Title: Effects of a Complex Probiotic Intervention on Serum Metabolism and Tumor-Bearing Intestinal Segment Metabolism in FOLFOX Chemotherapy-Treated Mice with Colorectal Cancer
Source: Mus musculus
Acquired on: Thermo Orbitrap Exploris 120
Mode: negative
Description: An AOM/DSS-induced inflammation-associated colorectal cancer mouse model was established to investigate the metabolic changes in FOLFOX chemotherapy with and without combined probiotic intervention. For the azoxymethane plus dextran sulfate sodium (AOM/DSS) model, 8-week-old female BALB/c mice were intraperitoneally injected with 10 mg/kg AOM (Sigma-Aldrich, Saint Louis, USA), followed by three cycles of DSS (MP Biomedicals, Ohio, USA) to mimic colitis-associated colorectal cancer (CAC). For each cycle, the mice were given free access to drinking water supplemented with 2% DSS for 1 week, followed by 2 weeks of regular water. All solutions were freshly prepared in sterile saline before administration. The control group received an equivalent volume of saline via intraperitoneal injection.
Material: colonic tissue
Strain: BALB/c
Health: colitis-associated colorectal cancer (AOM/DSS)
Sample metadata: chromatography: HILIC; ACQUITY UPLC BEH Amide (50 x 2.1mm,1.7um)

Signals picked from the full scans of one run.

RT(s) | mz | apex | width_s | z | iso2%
65 | 764.519 | 4.9e5 | 9 | 1 | -
65 | 409.090 | 4.8e5 | 4 | - | -
65 | 790.539 | 4.8e5 | 7 | 1 | -
65 | 772.527 | 4.5e5 | 9 | 1 | -
65 | 797.544 | 4.3e5 | 9 | 1 | -
65 | 413.244 | 4.0e5 | 5 | - | -
65 | 842.543 | 3.6e5 | 12 | - | -
65 | 780.565 | 3.2e5 | 7 | 1 | -
65 | 840.529 | 3.1e5 | 12 | 1 | -
65 | 775.544 | 2.3e5 | 12 | - | -
65 | 883.532 | 2.1e5 | 15 | 1 | -
65 | 725.528 | 2.1e5 | 7 | - | -
65 | 727.545 | 2.0e5 | 10 | 1 | -
65 | 870.568 | 1.9e5 | 3 | - | -
65 | 800.534 | 1.7e5 | 7 | - | -
65 | 848.575 | 1.6e5 | 4 | - | -
65 | 745.556 | 1.5e5 | 4 | - | -
65 | 110.898 | 1.5e6 | 13 | - | -
65 | 776.556 | 3.0e5 | 7 | 1 | -
65 | 112.896 | 2.7e5 | 10 | - | -
65 | 146.866 | 2.2e5 | 6 | - | -
65 | 465.098 | 1.9e5 | 8 | - | -
65 | 824.576 | 1.8e5 | 15 | - | -
65 | 802.547 | 1.5e5 | 6 | - | -
66 | 153.868 | 2.5e5 | 9 | - | -
66 | 303.082 | 1.7e5 | 5 | - | -
66 | 743.540 | 1.7e5 | 6 | - | -
67 | 111.008 | 2.0e6 | 5 | - | -
67 | 200.056 | 1.1e6 | 9 | - | -
67 | 195.975 | 5.6e5 | 8 | - | -
67 | 281.014 | 4.7e5 | 9 | - | -
67 | 328.077 | 3.7e5 | 7 | - | -
67 | 835.008 | 3.4e5 | 4 | - | -
67 | 152.035 | 2.8e5 | 11 | - | -
67 | 97.965 | 2.1e5 | 6 | - | -
67 | 462.987 | 1.9e5 | 5 | - | -
67 | 144.869 | 1.8e5 | 9 | - | -
67 | 1052.012 | 6.2e5 | 7 | 1 | 53
67 | 1050.015 | 4.3e5 | 7 | 1 | -
67 | 284.087 | 3.3e5 | 9 | - | -
67 | 197.972 | 2.6e5 | 12 | - | -
67 | 1048.018 | 2.4e5 | 7 | 1 | -
67 | 978.680 | 2.4e5 | 15 | - | -
67 | 873.340 | 2.4e5 | 15 | - | -
67 | 801.337 | 1.6e5 | 5 | - | -
67 | 977.349 | 1.6e5 | 5 | - | -
67 | 355.983 | 1.6e5 | 5 | - | -
67 | 782.564 | 1.5e5 | 6 | - | -
68 | 837.338 | 6.1e5 | 6 | - | -
68 | 836.007 | 5.4e5 | 16 | - | -
68 | 320.064 | 4.3e5 | 8 | - | -
68 | 783.003 | 4.2e5 | 8 | 1 | -
68 | 836.672 | 4.0e5 | 7 | 1 | -
68 | 193.978 | 4.0e5 | 9 | - | -
68 | 693.332 | 3.2e5 | 6 | - | -
68 | 110.024 | 2.7e5 | 10 | - | -
68 | 872.673 | 2.6e5 | 6 | - | -
68 | 199.804 | 2.5e5 | 9 | - | -
68 | 942.012 | 2.4e5 | 5 | - | -
68 | 874.671 | 2.2e5 | 7 | - | -
68 | 802.669 | 1.7e5 | 5 | - | -
68 | 872.006 | 1.7e5 | 5 | - | -
68 | 927.672 | 1.6e5 | 3 | - | -
68 | 356.981 | 1.5e5 | 5 | - | -
69 | 140.975 | 6.4e5 | 7 | - | -
69 | 838.003 | 6.4e5 | 7 | 1 | 101
69 | 142.972 | 5.9e5 | 17 | - | -
69 | 838.669 | 4.6e5 | 5 | 3 | -
69 | 693.999 | 3.5e5 | 7 | - | -
69 | 1032.346 | 1.8e5 | 4 | - | -
69 | 499.654 | 1.8e5 | 3 | - | -
69 | 676.998 | 1.6e5 | 4 | - | -
69 | 87.972 | 3.0e5 | 7 | - | -
69 | 696.662 | 2.9e5 | 7 | - | -
69 | 835.340 | 2.2e5 | 6 | - | -
69 | 692.668 | 2.0e5 | 6 | - | -
69 | 658.664 | 1.8e5 | 4 | - | -
69 | 155.865 | 1.8e5 | 16 | - | -
69 | 783.669 | 1.7e5 | 15 | 3 | -
69 | 926.341 | 1.6e5 | 5 | - | -
69 | 871.342 | 1.5e5 | 5 | - | -
70 | 980.011 | 4.1e5 | 15 | - | -
70 | 694.665 | 3.9e5 | 16 | - | -
70 | 946.006 | 3.9e5 | 6 | - | -
70 | 695.330 | 3.7e5 | 6 | - | -
70 | 979.346 | 3.4e5 | 5 | 1 | -
70 | 982.675 | 2.5e5 | 14 | - | -
70 | 1105.018 | 2.2e5 | 5 | - | -
70 | 697.328 | 2.1e5 | 5 | - | -
70 | 144.969 | 1.9e5 | 6 | - | -
70 | 785.666 | 1.7e5 | 15 | 3 | -
70 | 767.332 | 1.6e5 | 3 | - | -
71 | 70.946 | 5.6e5 | 17 | - | -
71 | 1079.017 | 2.0e5 | 4 | - | -
71 | 279.000 | 1.7e5 | 8 | - | -
71 | 369.059 | 1.1e6 | 5 | - | -
71 | 1051.347 | 4.4e5 | 15 | - | -
71 | 1015.347 | 3.1e5 | 15 | - | -
71 | 382.054 | 2.9e5 | 5 | - | -
71 | 982.010 | 2.6e5 | 13 | - | -
71 | 786.504 | 2.4e5 | 9 | - | -
71 | 1033.016 | 2.1e5 | 14 | - | -
71 | 945.343 | 1.8e5 | 13 | - | -
71 | 1037.012 | 1.7e5 | 7 | - | -
71 | 279.157 | 1.7e5 | 9 | - | -
71 | 228.973 | 1.5e5 | 7 | - | -
72 | 410.085 | 1.9e6 | 5 | 1 | -
72 | 136.891 | 1.5e6 | 9 | - | -
72 | 257.077 | 5.2e5 | 7 | - | -
72 | 315.001 | 3.8e5 | 5 | - | -
72 | 270.074 | 3.6e5 | 10 | - | -
72 | 229.008 | 3.5e5 | 10 | - | -
72 | 1017.342 | 3.2e5 | 11 | - | -
72 | 228.980 | 2.6e5 | 8 | - | -
72 | 766.509 | 2.4e5 | 11 | - | -
72 | 240.019 | 2.2e5 | 7 | - | -
72 | 948.006 | 2.2e5 | 15 | - | -
72 | 194.056 | 2.0e5 | 8 | - | -
72 | 322.061 | 2.0e5 | 3 | - | -
72 | 308.072 | 1.8e5 | 4 | - | -
72 | 173.018 | 1.8e5 | 7 | - | -
72 | 446.238 | 1.7e5 | 3 | - | -
72 | 839.503 | 1.6e5 | 6 | - | -
73 | 229.011 | 1.1e6 | 8 | - | -
73 | 83.013 | 6.2e5 | 9 | - | -
73 | 245.077 | 5.3e5 | 3 | - | -
73 | 279.011 | 5.2e5 | 12 | - | -
73 | 276.028 | 4.7e5 | 8 | - | -
73 | 527.322 | 4.2e5 | 4 | - | -
73 | 172.024 | 4.0e5 | 7 | - | -
73 | 379.099 | 2.9e5 | 3 | - | -
73 | 242.015 | 2.5e5 | 10 | - | -
73 | 166.061 | 2.2e5 | 8 | - | -
73 | 121.971 | 2.1e5 | 5 | - | -
73 | 126.987 | 2.0e5 | 3 | - | -
73 | 474.261 | 1.9e5 | 7 | - | -
73 | 197.056 | 1.7e5 | 8 | - | -
73 | 123.975 | 1.5e5 | 9 | - | -
73 | 340.079 | 1.4e6 | 8 | 1 | 34
73 | 92.025 | 1.4e6 | 7 | - | -
73 | 205.028 | 8.3e5 | 8 | - | -
73 | 208.001 | 7.9e5 | 8 | 1 | -
73 | 365.209 | 5.0e5 | 6 | - | -
73 | 197.807 | 4.5e5 | 3 | - | -
73 | 228.977 | 4.4e5 | 9 | - | -
73 | 387.192 | 3.9e5 | 7 | - | -
73 | 198.026 | 3.5e5 | 6 | - | -
73 | 277.013 | 3.4e5 | 7 | - | -
73 | 211.000 | 3.2e5 | 9 | - | -
73 | 205.035 | 3.0e5 | 9 | - | -
73 | 176.002 | 2.8e5 | 10 | - | -
73 | 266.042 | 2.6e5 | 8 | - | -
73 | 1018.774 | 2.4e5 | 4 | 1 | -
73 | 1035.015 | 2.4e5 | 13 | - | -
73 | 215.032 | 2.0e5 | 21 | - | -
73 | 308.000 | 2.0e5 | 3 | - | -
73 | 311.000 | 1.9e5 | 6 | - | -
73 | 259.058 | 1.9e5 | 9 | - | -
73 | 172.994 | 1.9e5 | 4 | - | -
73 | 494.286 | 1.8e5 | 5 | - | -
73 | 477.260 | 1.7e5 | 8 | - | -
73 | 230.023 | 1.7e5 | 9 | - | -
73 | 437.073 | 1.5e5 | 4 | - | -
74 | 94.980 | 6.6e5 | 9 | - | -
74 | 174.001 | 4.2e5 | 6 | - | -
74 | 153.981 | 4.0e5 | 9 | - | -
74 | 477.280 | 3.3e5 | 6 | - | -
74 | 192.989 | 3.1e5 | 6 | - | -
74 | 270.007 | 2.4e5 | 5 | - | -
74 | 226.972 | 1.9e5 | 7 | - | -
74 | 227.083 | 1.9e5 | 5 | - | -
74 | 944.759 | 1.9e5 | 13 | - | -
74 | 226.968 | 1.7e5 | 6 | - | -
74 | 321.093 | 1.7e5 | 5 | - | -
75 | 223.996 | 1.6e6 | 8 | - | -
75 | 172.004 | 9.4e5 | 6 | - | -
75 | 261.018 | 6.5e5 | 9 | - | -
75 | 225.993 | 6.0e5 | 8 | - | -
75 | 199.001 | 4.5e5 | 9 | - | -
75 | 145.002 | 2.7e5 | 9 | - | -
75 | 195.810 | 2.6e5 | 11 | - | -
75 | 351.216 | 2.2e5 | 9 | - | -
75 | 296.053 | 2.0e5 | 7 | - | -
75 | 193.024 | 1.9e5 | 7 | - | -
75 | 259.021 | 1.9e6 | 9 | - | -
75 | 243.008 | 1.1e6 | 9 | - | -
75 | 183.015 | 4.5e5 | 9 | - | -
75 | 157.027 | 1.9e5 | 5 | - | -
75 | 358.043 | 1.8e5 | 7 | - | -
75 | 1048.687 | 1.5e5 | 7 | - | -
76 | 72.943 | 5.2e5 | 17 | - | -
76 | 981.341 | 4.0e5 | 7 | - | -
76 | 943.510 | 3.6e5 | 7 | - | -
76 | 1050.681 | 3.4e5 | 16 | 1 | 110
76 | 1053.344 | 3.4e5 | 15 | - | -
76 | 282.085 | 3.1e5 | 5 | - | -
76 | 1049.351 | 2.7e5 | 15 | - | -
76 | 267.072 | 2.7e5 | 5 | - | -
76 | 1014.015 | 2.6e5 | 12 | - | -
76 | 978.015 | 2.4e5 | 15 | - | -
76 | 128.892 | 2.2e5 | 20 | - | -
76 | 835.340 | 2.1e5 | 8 | - | -
76 | 1078.017 | 2.1e5 | 7 | - | -
76 | 200.998 | 2.1e5 | 7 | - | -
76 | 1064.266 | 2.0e5 | 7 | 1 | -
76 | 1105.020 | 1.9e5 | 7 | 2 | -
76 | 340.211 | 1.6e5 | 12 | - | -
77 | 980.677 | 3.9e5 | 15 | - | -
77 | 785.000 | 3.4e5 | 9 | - | -
77 | 839.334 | 3.2e5 | 15 | - | -
77 | 333.206 | 2.7e5 | 7 | - | -
77 | 329.151 | 2.4e5 | 9 | - | -
77 | 1080.015 | 2.0e5 | 6 | - | -
77 | 874.669 | 1.9e5 | 5 | - | -
77 | 834.011 | 1.6e5 | 5 | - | -
77 | 167.016 | 3.1e5 | 9 | - | -
77 | 198.017 | 2.8e5 | 32 | - | -
77 | 1018.011 | 2.4e5 | 15 | - | -
77 | 292.069 | 1.7e5 | 6 | - | -
77 | 692.668 | 1.7e5 | 6 | - | -
78 | 695.996 | 3.6e5 | 8 | - | -
78 | 942.011 | 2.8e5 | 7 | 2 | -
78 | 1077.517 | 2.5e5 | 14 | 1 | 75
78 | 1016.679 | 2.2e5 | 15 | - | -
78 | 1079.015 | 2.2e5 | 7 | 2 | -
78 | 341.205 | 1.6e5 | 14 | - | -
79 | 261.006 | 5.1e5 | 5 | - | -
79 | 837.004 | 4.0e5 | 8 | 2 | -
79 | 1104.519 | 2.2e5 | 5 | - | -
79 | 363.208 | 2.1e5 | 14 | - | -
79 | 693.332 | 2.1e5 | 6 | - | -
79 | 944.009 | 4.8e5 | 7 | 2 | -
79 | 945.507 | 4.3e5 | 9 | 1 | 37
79 | 838.503 | 3.6e5 | 6 | - | -
79 | 943.010 | 3.5e5 | 7 | - | -
79 | 1016.012 | 2.4e5 | 15 | - | -
79 | 1010.764 | 2.1e5 | 7 | - | -
79 | 835.507 | 2.0e5 | 5 | - | -
79 | 144.969 | 2.0e5 | 7 | - | -
79 | 1034.346 | 1.6e5 | 14 | - | -
79 | 946.257 | 1.5e5 | 3 | - | -
80 | 947.006 | 3.3e5 | 15 | - | -
80 | 1014.681 | 2.4e5 | 15 | - | -
80 | 836.505 | 2.3e5 | 7 | - | -
80 | 315.208 | 1.8e5 | 17 | - | -
81 | 223.976 | 3.8e5 | 5 | - | -
81 | 1053.011 | 2.5e5 | 7 | - | -
81 | 929.007 | 1.6e5 | 5 | - | -
81 | 236.092 | 1.1e6 | 3 | - | -
81 | 129.996 | 6.6e5 | 2 | - | -
81 | 128.035 | 5.8e5 | 24 | - | -
81 | 339.208 | 5.2e5 | 15 | - | -
81 | 204.069 | 3.8e5 | 2 | - | -
81 | 131.071 | 3.1e5 | 3 | - | -
81 | 317.224 | 2.7e5 | 19 | - | -
81 | 105.019 | 1.6e5 | 22 | - | -
82 | 208.028 | 2.1e6 | 11 | - | -
82 | 221.029 | 1.6e6 | 6 | - | -
82 | 103.003 | 1.2e6 | 15 | - | -
82 | 377.256 | 1.1e6 | 4 | 1 | 33
82 | 329.102 | 1.0e6 | 5 | - | -
82 | 75.008 | 7.5e5 | 17 | - | -
82 | 842.543 | 5.0e5 | 5 | - | -
82 | 96.922 | 4.8e5 | 7 | - | -
82 | 597.302 | 4.2e5 | 5 | - | -
82 | 163.840 | 3.6e5 | 16 | - | -
82 | 572.479 | 3.3e5 | 9 | - | -
82 | 130.889 | 2.5e5 | 20 | - | -
82 | 367.211 | 2.3e5 | 5 | - | -
82 | 507.287 | 2.3e5 | 3 | - | -
82 | 296.053 | 2.2e5 | 18 | - | -
82 | 283.154 | 2.1e5 | 3 | - | -
83 | 136.891 | 2.2e6 | 11 | - | -
83 | 119.976 | 2.0e6 | 15 | - | -
83 | 110.898 | 1.9e6 | 5 | - | -
83 | 748.525 | 1.6e6 | 11 | 1 | -
83 | 816.529 | 1.6e6 | 5 | - | -
83 | 766.540 | 1.5e6 | 15 | 1 | 99
83 | 844.560 | 1.4e6 | 5 | 1 | 44
83 | 750.542 | 1.3e6 | 18 | 1 | -
83 | 746.510 | 1.3e6 | 9 | 1 | -
83 | 792.528 | 1.2e6 | 5 | 1 | -
83 | 189.003 | 1.2e6 | 11 | - | -
83 | 140.986 | 1.2e6 | 13 | - | -
83 | 340.079 | 1.2e6 | 9 | - | -
83 | 147.029 | 1.1e6 | 33 | - | -
83 | 137.035 | 1.1e6 | 3 | - | -
83 | 818.538 | 1.1e6 | 5 | 1 | -
83 | 315.002 | 1.0e6 | 9 | - | -
83 | 497.286 | 9.8e5 | 32 | - | -
83 | 820.559 | 8.9e5 | 6 | - | -
83 | 822.570 | 7.3e5 | 7 | 1 | -
83 | 135.894 | 7.3e5 | 11 | - | -
83 | 770.528 | 7.2e5 | 5 | 1 | 59
83 | 416.227 | 6.9e5 | 3 | - | -
83 | 528.271 | 6.8e5 | 5 | - | -
83 | 160.040 | 6.2e5 | 4 | - | -
83 | 700.526 | 6.1e5 | 19 | - | -
83 | 738.505 | 6.0e5 | 12 | - | -
83 | 199.037 | 6.0e5 | 5 | - | -
83 | 161.009 | 5.9e5 | 9 | - | -
83 | 276.027 | 5.8e5 | 17 | - | -
83 | 762.504 | 5.4e5 | 13 | 1 | -
83 | 790.539 | 5.3e5 | 6 | - | -
83 | 183.015 | 5.0e5 | 34 | - | -
83 | 742.537 | 4.9e5 | 22 | - | -
83 | 764.519 | 4.9e5 | 9 | 1 | -
83 | 774.541 | 4.7e5 | 7 | - | -
83 | 885.546 | 4.4e5 | 9 | - | -
83 | 154.036 | 4.3e5 | 29 | - | -
83 | 324.038 | 4.2e5 | 4 | - | -
83 | 342.076 | 4.1e5 | 7 | - | -
83 | 883.530 | 4.0e5 | 12 | 1 | -
83 | 367.044 | 3.9e5 | 3 | - | -
83 | 132.900 | 3.7e5 | 10 | - | -
83 | 279.028 | 3.5e5 | 15 | - | -
83 | 309.206 | 3.3e5 | 9 | - | -
83 | 286.924 | 3.1e5 | 7 | - | -
83 | 248.034 | 2.9e5 | 4 | - | -
83 | 323.100 | 2.6e5 | 7 | - | -
83 | 137.891 | 2.4e5 | 9 | - | -
83 | 868.558 | 2.2e5 | 7 | - | -
83 | 304.895 | 2.2e5 | 4 | - | -
83 | 266.921 | 2.2e5 | 3 | - | -
83 | 96.969 | 2.1e5 | 25 | - | -
83 | 300.073 | 2.0e5 | 12 | - | -
83 | 858.551 | 2.0e5 | 4 | - | -
83 | 302.898 | 1.9e5 | 4 | - | -
83 | 138.970 | 1.9e5 | 11 | - | -
83 | 872.586 | 1.9e5 | 11 | - | -
83 | 702.540 | 1.8e5 | 18 | - | -
83 | 292.012 | 1.7e5 | 3 | - | -
83 | 366.012 | 1.6e5 | 9 | - | -
83 | 532.260 | 1.6e5 | 3 | - | -
83 | 137.024 | 1.8e6 | 4 | - | -
83 | 306.057 | 1.1e6 | 7 | - | -
83 | 124.971 | 7.3e5 | 16 | - | -
83 | 153.981 | 5.7e5 | 32 | - | -
83 | 413.055 | 5.5e5 | 5 | - | -
83 | 135.920 | 4.5e5 | 10 | - | -
83 | 121.944 | 3.8e5 | 13 | - | -
83 | 776.556 | 3.0e5 | 7 | - | -
83 | 209.948 | 2.6e5 | 9 | - | -
83 | 118.014 | 2.3e5 | 38 | - | -
83 | 404.275 | 2.0e5 | 4 | - | -
83 | 124.979 | 1.7e5 | 7 | - | -
83 | 428.085 | 1.7e5 | 9 | - | -
83 | 311.000 | 1.6e5 | 15 | - | -
84 | 119.946 | 1.1e6 | 13 | - | -
84 | 206.081 | 1.0e6 | 3 | - | -
84 | 821.564 | 7.9e5 | 12 | - | -
84 | 135.970 | 5.5e5 | 18 | - | -
84 | 843.547 | 4.2e5 | 7 | - | -
84 | 744.555 | 3.0e5 | 22 | 1 | -
84 | 194.056 | 2.6e5 | 33 | - | -
84 | 849.591 | 2.0e5 | 4 | - | -
84 | 572.241 | 2.0e5 | 3 | - | -
84 | 506.287 | 1.6e5 | 5 | - | -
84 | 498.311 | 1.6e5 | 5 | - | -
85 | 476.276 | 1.5e6 | 21 | 1 | -
85 | 146.965 | 9.4e5 | 18 | - | -
85 | 251.078 | 7.7e5 | 6 | - | -
85 | 253.092 | 6.9e5 | 9 | - | -
85 | 432.222 | 5.5e5 | 8 | - | -
85 | 114.019 | 4.2e5 | 32 | - | -
85 | 740.524 | 3.3e5 | 11 | - | -
85 | 121.029 | 3.2e5 | 28 | - | -
85 | 871.579 | 2.4e5 | 8 | - | -
85 | 518.279 | 2.0e5 | 7 | - | -
85 | 886.547 | 1.7e5 | 7 | - | -
85 | 788.520 | 1.6e5 | 10 | - | -
85 | 189.112 | 6.0e5 | 4 | - | -
85 | 308.000 | 3.3e5 | 56 | - | -
85 | 512.267 | 2.7e5 | 5 | - | -
86 | 551.266 | 7.1e5 | 6 | 1 | -
86 | 393.194 | 3.1e5 | 8 | - | -
86 | 156.004 | 3.0e5 | 33 | - | -
86 | 498.290 | 2.7e5 | 30 | - | -
86 | 137.917 | 2.0e5 | 11 | - | -
86 | 192.989 | 1.9e5 | 10 | - | -
87 | 116.928 | 1.7e6 | 22 | - | -
87 | 190.035 | 1.7e6 | 29 | 1 | -
87 | 165.019 | 8.2e5 | 8 | - | -
87 | 116.972 | 5.1e5 | 18 | - | -
87 | 237.007 | 2.7e5 | 20 | - | -
87 | 117.928 | 2.4e5 | 22 | - | -
87 | 114.935 | 2.0e5 | 11 | - | -
87 | 267.080 | 2.0e5 | 5 | - | -
87 | 118.969 | 1.9e5 | 17 | - | -
87 | 164.021 | 8.3e5 | 4 | - | -
87 | 259.042 | 4.9e5 | 4 | - | -
87 | 115.003 | 3.6e5 | 35 | - | -
87 | 320.029 | 2.5e5 | 3 | - | -
87 | 311.167 | 2.0e5 | 30 | - | -
87 | 172.097 | 2.0e5 | 3 | - | -
87 | 367.055 | 1.8e5 | 4 | - | -
87 | 392.195 | 1.6e5 | 3 | - | -
88 | 193.013 | 2.1e6 | 5 | - | -
88 | 282.967 | 1.2e6 | 5 | - | -
88 | 97.004 | 8.2e5 | 10 | - | -
